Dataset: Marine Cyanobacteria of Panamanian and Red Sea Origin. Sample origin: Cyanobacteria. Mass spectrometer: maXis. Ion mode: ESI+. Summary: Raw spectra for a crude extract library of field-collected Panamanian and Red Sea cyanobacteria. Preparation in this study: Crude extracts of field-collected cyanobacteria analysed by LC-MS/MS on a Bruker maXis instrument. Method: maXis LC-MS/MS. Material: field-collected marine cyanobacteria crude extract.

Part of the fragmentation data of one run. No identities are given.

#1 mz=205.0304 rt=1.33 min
98.9768|55
101.0173|51
121.0090|168
145.0075|553
159.0046|66
160.9582|78
163.0173|999
163.9661|70
169.0922|79
181.0308|149

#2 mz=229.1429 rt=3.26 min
145.0054|63
163.0151|55
185.9219|115
186.0376|119
193.1240|119
221.1411|86
226.1586|91
229.1403|999

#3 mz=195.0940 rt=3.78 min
110.0905|65
113.9519|46
132.9575|54
138.0932|66
143.0494|61
151.0509|94
155.9743|73
160.1191|61
173.9922|46
177.0598|67
178.0666|169
193.0702|48
193.1530|47
195.0915|999

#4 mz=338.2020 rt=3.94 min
138.0645|482
150.0916|296
249.1479|231
277.2015|241
293.1687|713
295.1830|311
338.2004|999

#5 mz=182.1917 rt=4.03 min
98.9586|39
101.0344|47
102.9949|65
119.0769|50
123.0798|33
138.0939|43
143.0210|57
145.0081|63
156.1383|62
159.9670|35
161.9705|33
164.1461|34
165.0207|56
182.1908|999

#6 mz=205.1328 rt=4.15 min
98.9759|80
106.9887|62
122.0818|71
133.0962|104
145.0069|204
145.9300|115
159.0036|80
163.0176|307
164.0180|130
172.0775|72
178.1208|515
181.0285|71
187.1165|140
205.1314|999

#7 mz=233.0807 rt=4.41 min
119.0859|65
131.9487|83
132.9582|91
136.0897|86
150.9665|93
156.0929|70
176.0833|65
181.0262|87
191.9725|67
193.1331|74
209.9848|113
229.1320|66
231.1404|87
233.0784|999

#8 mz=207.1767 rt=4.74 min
105.0394|72
123.0801|128
126.0893|72
135.0802|138
136.0881|114
145.0070|147
149.0948|202
163.0182|126
165.0214|74
187.1141|112
190.1041|81
205.0830|87
205.1286|157
207.1730|999

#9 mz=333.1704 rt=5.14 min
149.0068|90
149.0633|52
163.1152|51
165.1331|53
167.0723|55
222.9000|54
247.1660|100
291.1373|76
293.1039|84
293.1769|91
308.8928|85
329.1199|75
331.1190|49
333.1676|999

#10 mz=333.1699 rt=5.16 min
147.0820|61
151.0799|70
163.1115|69
203.9594|81
226.9674|51
249.0939|55
250.1295|70
262.1474|73
329.1249|75
331.1532|88
333.1668|999

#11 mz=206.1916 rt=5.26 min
104.0044|53
118.0719|59
121.0880|207
129.0204|58
134.0974|94
135.0823|69
136.0882|52
144.0181|54
149.0942|53
151.1141|61
163.0150|147
183.0306|59
187.1130|53
206.1899|999

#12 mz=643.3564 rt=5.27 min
249.1899|80
321.1660|97
329.1666|66
330.1490|54
331.1363|97
331.1984|62
333.1670|999
334.1725|173
335.1706|140
412.2831|68
425.1774|79
514.1147|85
515.1524|82
